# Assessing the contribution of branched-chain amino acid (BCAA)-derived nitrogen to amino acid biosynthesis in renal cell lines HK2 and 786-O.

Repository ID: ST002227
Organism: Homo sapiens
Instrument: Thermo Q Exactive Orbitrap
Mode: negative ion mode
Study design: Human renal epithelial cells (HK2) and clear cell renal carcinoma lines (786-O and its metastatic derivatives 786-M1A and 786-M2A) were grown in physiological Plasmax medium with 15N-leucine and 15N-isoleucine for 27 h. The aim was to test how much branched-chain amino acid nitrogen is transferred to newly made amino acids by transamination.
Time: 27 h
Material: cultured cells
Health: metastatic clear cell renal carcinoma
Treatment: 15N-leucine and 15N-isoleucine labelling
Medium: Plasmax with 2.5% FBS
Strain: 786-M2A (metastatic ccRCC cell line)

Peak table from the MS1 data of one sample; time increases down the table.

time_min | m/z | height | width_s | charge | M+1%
2.58 | 480.308 | 1.0e5 | 10 | - | -
2.58 | 238.108 | 9.6e4 | 34 | - | -
2.58 | 152.071 | 7.5e4 | 19 | - | -
2.58 | 140.071 | 7.3e4 | 25 | - | -
2.58 | 131.071 | 6.1e4 | 15 | - | -
2.61 | 160.043 | 9.3e5 | 5 | - | -
2.61 | 223.074 | 4.2e5 | 5 | - | -
2.61 | 213.078 | 3.0e5 | 16 | - | -
2.61 | 117.055 | 2.5e5 | 7 | - | -
2.61 | 216.830 | 2.0e5 | 20 | - | -
2.61 | 524.297 | 1.8e5 | 5 | - | -
2.61 | 157.050 | 9.2e4 | 9 | - | -
2.61 | 165.071 | 8.3e4 | 7 | - | -
2.61 | 341.280 | 7.2e4 | 6 | - | -
2.63 | 421.213 | 8.9e5 | 4 | - | -
2.63 | 371.058 | 8.7e5 | 5 | 1 | 20
2.63 | 153.071 | 7.9e5 | 5 | - | -
2.63 | 103.040 | 6.8e5 | 7 | - | -
2.63 | 402.192 | 6.7e5 | 6 | - | -
2.63 | 138.086 | 6.0e5 | 5 | - | -
2.63 | 203.049 | 6.0e5 | 5 | - | -
2.63 | 267.064 | 5.6e5 | 6 | 1 | 17
2.63 | 448.363 | 5.1e5 | 6 | 1 | 16
2.63 | 136.070 | 4.5e5 | 5 | - | -
2.63 | 146.028 | 3.5e5 | 4 | - | -
2.63 | 134.047 | 3.4e5 | 7 | - | -
2.63 | 194.048 | 3.0e5 | 5 | - | -
2.63 | 273.083 | 2.5e5 | 6 | - | -
2.63 | 454.316 | 2.5e5 | 10 | - | -
2.63 | 125.900 | 2.5e5 | 21 | - | -
2.63 | 181.069 | 2.4e5 | 5 | - | -
2.63 | 388.146 | 2.2e5 | 5 | - | -
2.63 | 246.077 | 2.1e5 | 5 | - | -
2.63 | 189.076 | 1.7e5 | 6 | - | -
2.63 | 170.082 | 1.6e5 | 13 | - | -
2.63 | 169.065 | 1.3e5 | 180 | - | -
2.63 | 133.087 | 9.9e4 | 84 | - | -
2.63 | 460.327 | 9.6e4 | 5 | - | -
2.63 | 397.197 | 8.1e4 | 9 | - | -
2.63 | 226.107 | 7.5e4 | 6 | - | -
2.63 | 94.978 | 7.3e4 | 11 | - | -
2.63 | 91.996 | 5.5e4 | 6 | - | -
2.63 | 135.064 | 5.2e4 | 7 | - | -
2.65 | 85.029 | 4.6e5 | 10 | - | -
2.65 | 245.056 | 4.1e5 | 7 | - | -
2.65 | 433.117 | 2.0e5 | 4 | - | -
2.65 | 137.035 | 1.7e5 | 9 | - | -
2.65 | 156.066 | 1.0e5 | 84 | - | -
2.67 | 311.028 | 2.4e5 | 9 | - | -
2.67 | 435.024 | 2.2e5 | 13 | - | -
2.67 | 378.241 | 1.6e5 | 6 | - | -
2.67 | 482.253 | 6.1e4 | 4 | - | -
2.69 | 268.059 | 8.7e5 | 9 | 1 | 12
2.69 | 280.980 | 6.6e4 | 10 | - | -
2.71 | 194.905 | 7.4e5 | 131 | - | -
2.71 | 116.928 | 5.5e5 | 13 | - | -
2.71 | 115.003 | 9.9e4 | 12 | - | -
2.71 | 416.992 | 9.0e4 | 5 | - | -
2.71 | 143.915 | 6.3e4 | 14 | - | -
2.73 | 128.942 | 5.2e4 | 10 | - | -
2.75 | 90.971 | 2.4e5 | 11 | - | -
2.77 | 103.999 | 4.8e5 | 10 | - | -
2.77 | 89.024 | 3.6e5 | 6 | - | -
2.77 | 84.009 | 3.3e5 | 13 | - | -
2.77 | 76.970 | 1.8e5 | 5 | - | -
2.77 | 88.040 | 1.3e5 | 8 | - | -
2.77 | 424.174 | 5.1e4 | 18 | - | -
2.80 | 125.900 | 3.0e5 | 33 | - | -
2.80 | 80.917 | 1.6e5 | 31 | - | -
2.80 | 155.046 | 6.8e4 | 18 | - | -
2.82 | 85.029 | 3.2e5 | 9 | - | -
2.82 | 426.285 | 3.0e5 | 21 | 1 | 27
2.84 | 149.097 | 1.1e5 | 130 | - | -
2.84 | 218.139 | 9.2e4 | 13 | - | -
2.84 | 452.013 | 5.9e4 | 16 | - | -
2.86 | 281.098 | 7.8e5 | 14 | 1 | 10
2.86 | 298.029 | 2.0e5 | 14 | - | -
2.86 | 88.040 | 1.7e5 | 16 | - | -
2.86 | 318.028 | 6.6e4 | 17 | - | -
2.86 | 459.195 | 5.3e4 | 10 | - | -
2.86 | 139.023 | 5.2e4 | 49 | - | -
2.88 | 437.213 | 6.5e5 | 10 | 1 | 17
2.88 | 392.068 | 4.7e5 | 16 | 1 | 14
2.88 | 240.085 | 4.4e5 | 16 | 1 | 13
2.88 | 107.934 | 3.3e5 | 51 | - | -
2.88 | 146.082 | 2.2e5 | 14 | - | -
2.88 | 322.076 | 2.1e5 | 16 | - | -
2.88 | 262.067 | 1.5e5 | 18 | - | -
2.88 | 132.012 | 1.4e5 | 16 | - | -
2.88 | 470.045 | 8.5e4 | 14 | - | -
2.88 | 321.080 | 6.5e4 | 13 | - | -
2.88 | 130.095 | 6.2e4 | 84 | - | -
2.90 | 189.033 | 2.8e5 | 16 | - | -
2.90 | 303.080 | 2.2e5 | 14 | - | -
2.90 | 300.027 | 1.7e5 | 14 | - | -
2.90 | 219.100 | 1.1e5 | 13 | - | -
2.90 | 346.049 | 9.7e4 | 17 | - | -
2.90 | 94.993 | 6.5e4 | 10 | - | -
2.90 | 230.139 | 5.8e4 | 12 | - | -
2.90 | 134.865 | 5.0e4 | 40 | - | -
2.92 | 76.970 | 1.9e5 | 17 | - | -
2.92 | 218.114 | 1.6e5 | 16 | - | -
2.92 | 110.975 | 1.5e5 | 17 | - | -
2.92 | 78.919 | 1.2e5 | 21 | - | -
2.92 | 218.135 | 1.1e5 | 7 | - | -
2.92 | 218.068 | 8.5e4 | 12 | - | -
2.92 | 218.072 | 5.3e4 | 14 | - | -
2.92 | 219.207 | 5.2e4 | 17 | - | -
2.95 | 130.051 | 4.1e5 | 20 | - | -
2.95 | 93.019 | 1.2e5 | 130 | - | -
2.95 | 368.031 | 9.3e4 | 17 | - | -
2.97 | 116.928 | 4.7e5 | 5 | - | -
2.97 | 96.960 | 6.6e4 | 7 | - | -
2.97 | 144.030 | 5.2e4 | 19 | - | -
2.99 | 90.971 | 2.8e5 | 48 | - | -
2.99 | 94.993 | 6.4e4 | 17 | - | -
2.99 | 180.033 | 6.3e4 | 21 | - | -
3.01 | 129.019 | 6.1e4 | 30 | - | -
3.06 | 166.017 | 4.0e5 | 12 | - | -
3.06 | 190.072 | 1.2e5 | 16 | - | -
3.06 | 120.045 | 6.0e4 | 130 | - | -
3.08 | 243.080 | 1.6e5 | 14 | 1 | 11
3.08 | 148.007 | 7.1e4 | 13 | - | -
3.10 | 138.019 | 5.2e5 | 12 | - | -
3.10 | 116.928 | 4.8e5 | 8 | - | -
3.10 | 128.035 | 3.7e5 | 13 | - | -
3.12 | 129.092 | 6.3e5 | 15 | - | -
3.12 | 162.960 | 3.1e5 | 130 | - | -
3.12 | 82.954 | 2.7e5 | 12 | - | -
3.12 | 216.087 | 1.3e5 | 19 | - | -
3.12 | 312.010 | 5.8e4 | 118 | - | -
3.12 | 158.851 | 5.6e4 | 26 | - | -
3.12 | 244.905 | 5.4e4 | 41 | - | -
3.14 | 103.999 | 5.0e5 | 29 | - | -
3.14 | 84.009 | 3.8e5 | 25 | - | -
3.14 | 95.980 | 3.0e5 | 22 | - | -
3.14 | 134.047 | 2.7e5 | 22 | - | -
3.14 | 272.921 | 6.0e4 | 75 | - | -
3.14 | 222.914 | 5.8e4 | 52 | - | -
3.14 | 262.907 | 5.7e4 | 41 | - | -
3.14 | 330.861 | 5.4e4 | 46 | - | -
3.16 | 167.931 | 1.6e5 | 14 | - | -
3.16 | 84.951 | 1.1e5 | 15 | - | -
3.16 | 256.919 | 6.3e4 | 15 | - | -
3.16 | 169.928 | 5.4e4 | 15 | - | -
3.18 | 197.031 | 5.2e5 | 43 | - | -
3.18 | 78.919 | 1.2e5 | 24 | - | -
3.18 | 332.859 | 5.6e4 | 33 | - | -
3.21 | 160.061 | 8.5e5 | 10 | 1 | 7
3.21 | 89.021 | 6.7e4 | 5 | - | -
3.21 | 245.038 | 5.4e4 | 14 | - | -
3.21 | 196.028 | 5.4e4 | 14 | - | -
3.23 | 90.027 | 4.0e5 | 9 | - | -
3.23 | 129.019 | 6.4e4 | 5 | - | -
3.25 | 228.931 | 4.5e5 | 130 | - | -
3.25 | 125.900 | 2.4e5 | 14 | - | -
3.25 | 76.970 | 2.1e5 | 12 | - | -
3.25 | 181.050 | 1.3e5 | 17 | - | -
3.25 | 310.901 | 1.2e5 | 37 | - | -
3.27 | 146.965 | 6.1e5 | 25 | - | -
3.27 | 334.896 | 2.6e5 | 55 | - | -
3.27 | 294.903 | 2.0e5 | 129 | - | -
3.29 | 195.905 | 1.3e5 | 49 | - | -
3.29 | 94.030 | 7.0e4 | 146 | - | -
3.29 | 202.071 | 6.7e4 | 13 | - | -
3.29 | 343.072 | 6.5e4 | 15 | - | -
3.31 | 116.928 | 5.0e5 | 18 | - | -
3.31 | 112.051 | 4.4e5 | 6 | - | -
3.31 | 164.035 | 1.7e5 | 50 | - | -
3.31 | 129.019 | 6.1e4 | 5 | - | -
3.33 | 192.997 | 6.1e4 | 18 | - | -
3.33 | 288.985 | 6.1e4 | 15 | - | -
3.36 | 187.041 | 8.0e5 | 14 | 1 | 8
3.36 | 186.045 | 1.9e5 | 13 | - | -
3.36 | 80.917 | 1.5e5 | 41 | - | -
3.36 | 312.914 | 1.0e5 | 52 | - | -
3.36 | 219.164 | 9.1e4 | 96 | - | -
3.36 | 89.032 | 8.9e4 | 11 | - | -
3.38 | 138.019 | 5.5e5 | 14 | - | -
3.38 | 89.027 | 1.1e5 | 10 | - | -
3.38 | 206.949 | 1.1e5 | 143 | - | -
3.40 | 400.867 | 1.4e5 | 41 | - | -
3.40 | 268.924 | 7.5e4 | 58 | - | -
3.40 | 301.071 | 7.0e4 | 129 | - | -
3.42 | 156.963 | 1.9e5 | 17 | - | -
3.44 | 123.902 | 6.7e5 | 10 | - | -
3.48 | 94.993 | 7.1e4 | 17 | - | -
3.50 | 76.970 | 1.9e5 | 12 | - | -
3.50 | 101.981 | 7.9e4 | 26 | - | -
3.53 | 208.118 | 6.7e4 | 12 | - | -
3.53 | 180.066 | 6.5e4 | 60 | - | -
3.55 | 115.040 | 1.9e5 | 75 | - | -
3.55 | 163.896 | 5.2e4 | 36 | - | -
3.57 | 85.029 | 3.0e5 | 44 | 1 | 4
3.59 | 129.092 | 6.3e5 | 17 | - | -
3.59 | 235.953 | 5.0e5 | 64 | - | -
3.59 | 201.012 | 9.4e4 | 21 | - | -
3.59 | 235.072 | 6.5e4 | 16 | - | -
3.59 | 117.038 | 5.5e4 | 10 | - | -
3.63 | 249.049 | 4.1e5 | 13 | 1 | 11
3.63 | 103.999 | 3.4e5 | 21 | - | -
3.63 | 107.934 | 2.8e5 | 50 | - | -
3.63 | 90.971 | 2.7e5 | 42 | - | -
3.63 | 140.010 | 1.2e5 | 16 | - | -
3.63 | 376.000 | 8.9e4 | 13 | - | -
3.63 | 481.964 | 6.6e4 | 14 | - | -
3.63 | 243.061 | 6.0e4 | 14 | - | -
3.63 | 303.095 | 5.2e4 | 16 | - | -
3.65 | 129.092 | 6.2e5 | 17 | - | -
3.65 | 338.036 | 3.0e5 | 13 | 1 | 14
3.65 | 313.930 | 2.9e5 | 68 | - | -
3.65 | 351.132 | 2.9e5 | 12 | 1 | 22
3.65 | 306.057 | 1.4e5 | 11 | - | -
3.65 | 248.053 | 1.3e5 | 18 | - | -
3.65 | 239.039 | 8.8e4 | 13 | - | -
3.65 | 310.028 | 7.8e4 | 13 | - | -
3.65 | 223.798 | 6.9e4 | 87 | - | -
3.65 | 415.992 | 6.6e4 | 14 | - | -
3.65 | 236.953 | 5.6e4 | 23 | - | -
3.68 | 204.063 | 2.1e5 | 18 | 1 | 12
3.68 | 116.959 | 6.3e4 | 195 | - | -
3.70 | 135.066 | 7.2e5 | 9 | 1 | 7
3.70 | 129.032 | 5.3e5 | 8 | - | -
3.70 | 76.970 | 2.0e5 | 8 | - | -
3.72 | 146.045 | 3.3e5 | 21 | - | -
3.72 | 125.900 | 2.6e5 | 30 | - | -
3.72 | 115.003 | 2.0e5 | 60 | - | -
3.72 | 150.017 | 1.3e5 | 8 | - | -
3.72 | 290.000 | 5.9e4 | 21 | - | -
3.74 | 91.040 | 1.4e5 | 23 | - | -
3.74 | 126.905 | 1.3e5 | 25 | - | -
3.74 | 215.837 | 6.1e4 | 23 | - | -
3.79 | 315.096 | 9.0e4 | 14 | - | -
3.81 | 76.970 | 2.0e5 | 9 | - | -
3.83 | 129.032 | 8.4e5 | 8 | - | -
3.83 | 116.928 | 4.7e5 | 9 | - | -
3.85 | 150.017 | 2.4e5 | 18 | - | -
3.85 | 279.059 | 6.8e4 | 15 | - | -
3.87 | 213.012 | 2.8e5 | 21 | - | -
3.87 | 212.017 | 5.7e4 | 17 | - | -
3.90 | 155.009 | 5.3e5 | 19 | - | -
3.90 | 111.020 | 5.0e5 | 16 | 1 | 5
3.90 | 80.917 | 1.5e5 | 6 | - | -
3.90 | 112.017 | 1.1e5 | 21 | - | -
3.90 | 172.142 | 6.7e4 | 130 | - | -
3.90 | 255.981 | 6.1e4 | 26 | - | -
3.90 | 295.973 | 5.4e4 | 22 | - | -
3.92 | 129.032 | 8.2e5 | 13 | 1 | 6
3.92 | 131.084 | 5.5e5 | 8 | - | -
3.92 | 84.009 | 3.6e5 | 19 | - | -
3.92 | 103.999 | 3.4e5 | 6 | - | -
3.92 | 302.000 | 3.0e5 | 23 | - | -
3.92 | 178.815 | 3.0e5 | 65 | - | -
3.92 | 130.087 | 2.9e5 | 8 | - | -
3.92 | 222.764 | 2.3e5 | 41 | - | -
3.92 | 220.766 | 1.0e5 | 28 | - | -
3.92 | 379.977 | 6.4e4 | 17 | - | -
3.92 | 128.039 | 5.2e4 | 21 | - | -
3.94 | 180.812 | 1.5e5 | 46 | - | -
3.94 | 156.007 | 1.4e5 | 19 | - | -
3.94 | 217.082 | 7.6e4 | 21 | - | -
3.96 | 125.900 | 2.5e5 | 14 | - | -
3.96 | 176.817 | 2.1e5 | 52 | - | -
3.96 | 224.762 | 1.6e5 | 51 | - | -
3.96 | 190.009 | 8.1e4 | 23 | - | -
3.98 | 140.986 | 7.2e4 | 23 | - | -
4.00 | 167.057 | 1.0e5 | 129 | - | -
4.02 | 103.999 | 3.6e5 | 9 | - | -
4.02 | 85.029 | 2.9e5 | 26 | - | -
4.04 | 129.092 | 6.4e5 | 20 | - | -
4.04 | 116.928 | 4.9e5 | 20 | - | -
4.04 | 134.865 | 7.5e4 | 67 | - | -
4.06 | 76.970 | 2.3e5 | 20 | - | -
4.06 | 208.028 | 1.8e5 | 23 | - | -
4.06 | 235.082 | 9.6e4 | 18 | - | -
4.06 | 103.015 | 7.9e4 | 14 | - | -
4.06 | 282.108 | 5.4e4 | 14 | - | -
4.09 | 144.030 | 9.2e4 | 21 | - | -
4.11 | 138.019 | 5.4e5 | 54 | - | -
4.11 | 98.024 | 2.9e5 | 195 | 1 | 7
4.11 | 219.186 | 9.8e4 | 126 | - | -
4.11 | 177.033 | 9.3e4 | 55 | - | -
4.13 | 84.009 | 3.4e5 | 11 | - | -
4.13 | 131.089 | 2.0e5 | 6 | - | -
4.13 | 80.965 | 1.7e5 | 232 | - | -
4.13 | 219.206 | 5.8e4 | 5 | - | -
4.13 | 219.141 | 5.2e4 | 13 | - | -
4.15 | 116.035 | 3.4e5 | 13 | - | -
4.15 | 132.867 | 1.3e5 | 67 | - | -
4.17 | 216.061 | 7.7e4 | 16 | - | -
4.17 | 104.035 | 6.7e4 | 27 | - | -
4.19 | 85.029 | 3.1e5 | 8 | - | -
4.19 | 285.157 | 1.8e5 | 15 | 1 | 16
4.19 | 300.119 | 5.0e4 | 16 | - | -
4.21 | 170.996 | 4.2e5 | 37 | - | -
4.21 | 305.049 | 3.5e5 | 37 | - | -
4.21 | 284.160 | 1.7e5 | 16 | - | -
4.21 | 78.919 | 1.4e5 | 37 | - | -
4.23 | 105.936 | 6.2e5 | 40 | - | -
4.23 | 96.977 | 2.4e5 | 83 | - | -
4.23 | 320.010 | 2.3e5 | 21 | - | -
4.23 | 124.991 | 2.0e5 | 23 | - | -
4.23 | 171.076 | 1.7e5 | 42 | - | -
4.23 | 397.988 | 5.9e4 | 23 | - | -
4.23 | 119.035 | 5.2e4 | 38 | - | -
4.23 | 227.071 | 5.2e4 | 50 | - | -
4.25 | 116.928 | 4.7e5 | 6 | - | -
4.25 | 92.021 | 1.8e5 | 76 | - | -
4.25 | 115.920 | 1.0e5 | 129 | - | -
4.25 | 187.072 | 7.4e4 | 28 | - | -
4.25 | 94.993 | 6.6e4 | 11 | - | -
4.25 | 334.026 | 5.2e4 | 15 | - | -
4.27 | 98.024 | 3.1e5 | 22 | - | -
4.27 | 168.027 | 7.7e4 | 29 | - | -
4.27 | 202.108 | 6.0e4 | 16 | - | -
4.30 | 160.061 | 1.1e5 | 23 | - | -
4.30 | 158.118 | 5.3e4 | 15 | - | -
4.32 | 231.023 | 2.6e5 | 29 | - | -
4.32 | 189.040 | 1.0e5 | 25 | - | -
4.34 | 125.900 | 2.6e5 | 49 | - | -
4.34 | 90.971 | 2.4e5 | 5 | - | -
4.36 | 138.019 | 5.4e5 | 31 | - | -
4.36 | 174.954 | 2.8e5 | 65 | - | -
4.36 | 116.071 | 1.7e5 | 9 | - | -
4.38 | 192.033 | 5.1e4 | 24 | - | -
4.40 | 84.009 | 3.3e5 | 20 | - | -
4.42 | 85.029 | 3.1e5 | 35 | - | -
4.42 | 277.144 | 5.3e4 | 86 | - | -
4.45 | 90.971 | 2.5e5 | 5 | - | -
4.45 | 262.144 | 8.7e4 | 130 | - | -
4.47 | 121.029 | 7.2e5 | 65 | - | -
4.47 | 178.071 | 3.1e5 | 17 | 1 | 6
4.47 | 116.071 | 2.3e5 | 13 | - | -
4.47 | 131.090 | 2.2e5 | 27 | - | -
4.47 | 214.070 | 8.9e4 | 55 | - | -
4.47 | 155.946 | 8.3e4 | 59 | - | -
4.49 | 173.957 | 4.2e5 | 64 | - | -
4.49 | 103.999 | 3.9e5 | 27 | - | -
4.49 | 107.934 | 3.0e5 | 42 | - | -
4.49 | 132.923 | 9.7e4 | 130 | - | -
4.49 | 168.050 | 8.4e4 | 200 | - | -
4.49 | 306.048 | 5.2e4 | 17 | - | -
4.51 | 170.996 | 5.0e5 | 35 | - | -
4.51 | 304.052 | 2.1e5 | 19 | - | -
4.51 | 170.079 | 9.7e4 | 20 | - | -
4.53 | 154.947 | 7.9e5 | 65 | - | -
4.55 | 129.092 | 6.3e5 | 17 | 1 | 9
4.55 | 215.066 | 1.1e5 | 42 | - | -
4.55 | 283.163 | 5.9e4 | 17 | - | -
4.55 | 267.073 | 5.7e4 | 13 | - | -
4.57 | 96.977 | 2.6e5 | 30 | - | -
4.57 | 234.921 | 9.0e4 | 58 | - | -
4.59 | 116.928 | 5.3e5 | 48 | - | -
4.59 | 76.970 | 2.6e5 | 41 | - | -
4.59 | 80.917 | 1.6e5 | 60 | - | -
4.64 | 302.117 | 7.5e4 | 14 | - | -
4.66 | 272.883 | 1.8e5 | 138 | - | -
4.66 | 311.168 | 5.4e4 | 124 | - | -
4.68 | 301.120 | 5.5e4 | 14 | - | -
4.72 | 233.021 | 9.4e4 | 14 | - | -
4.72 | 219.166 | 8.9e4 | 20 | - | -
4.72 | 113.035 | 5.9e4 | 37 | - | -
4.74 | 78.919 | 1.4e5 | 11 | - | -
4.74 | 157.025 | 1.1e5 | 17 | - | -
4.74 | 319.076 | 6.5e4 | 11 | - | -
4.77 | 84.009 | 3.4e5 | 13 | - | -
4.77 | 322.008 | 2.0e5 | 13 | - | -
4.77 | 188.036 | 1.5e5 | 12 | - | -
4.77 | 232.025 | 1.0e5 | 12 | - | -
4.77 | 121.050 | 8.8e4 | 9 | - | -
4.79 | 103.999 | 4.2e5 | 17 | - | -
4.79 | 150.039 | 7.1e4 | 12 | - | -
4.79 | 96.985 | 7.0e4 | 206 | - | -
4.88 | 103.999 | 3.7e5 | 8 | - | -
4.88 | 90.971 | 2.4e5 | 13 | - | -
4.88 | 96.977 | 2.1e5 | 5 | - | -
4.96 | 213.185 | 6.1e4 | 93 | - | -
4.98 | 85.029 | 3.0e5 | 12 | - | -
4.98 | 107.934 | 2.9e5 | 38 | - | -
4.98 | 80.917 | 1.5e5 | 11 | - | -
4.98 | 207.829 | 8.8e4 | 167 | - | -
4.98 | 292.891 | 7.4e4 | 45 | - | -
5.00 | 105.936 | 6.6e5 | 64 | - | -
5.00 | 103.999 | 4.5e5 | 8 | - | -
5.00 | 125.900 | 2.9e5 | 5 | - | -
5.00 | 215.023 | 9.3e4 | 22 | - | -
5.00 | 109.052 | 5.6e4 | 44 | - | -
5.03 | 114.936 | 2.8e5 | 180 | - | -
5.03 | 96.977 | 2.4e5 | 24 | - | -
5.03 | 371.021 | 1.7e5 | 28 | - | -
5.03 | 116.050 | 1.3e5 | 21 | - | -
5.05 | 151.026 | 5.8e5 | 22 | 1 | 7
5.05 | 93.001 | 2.0e5 | 107 | - | -
5.05 | 283.078 | 1.9e5 | 36 | 1 | 6
5.05 | 414.170 | 5.0e4 | 23 | - | -
5.07 | 225.064 | 8.6e5 | 22 | 1 | 12
5.07 | 95.980 | 3.5e5 | 127 | - | -
5.07 | 331.028 | 2.5e5 | 26 | 1 | 19
5.07 | 377.047 | 1.7e5 | 17 | 1 | 18
5.07 | 222.098 | 1.2e5 | 18 | - | -
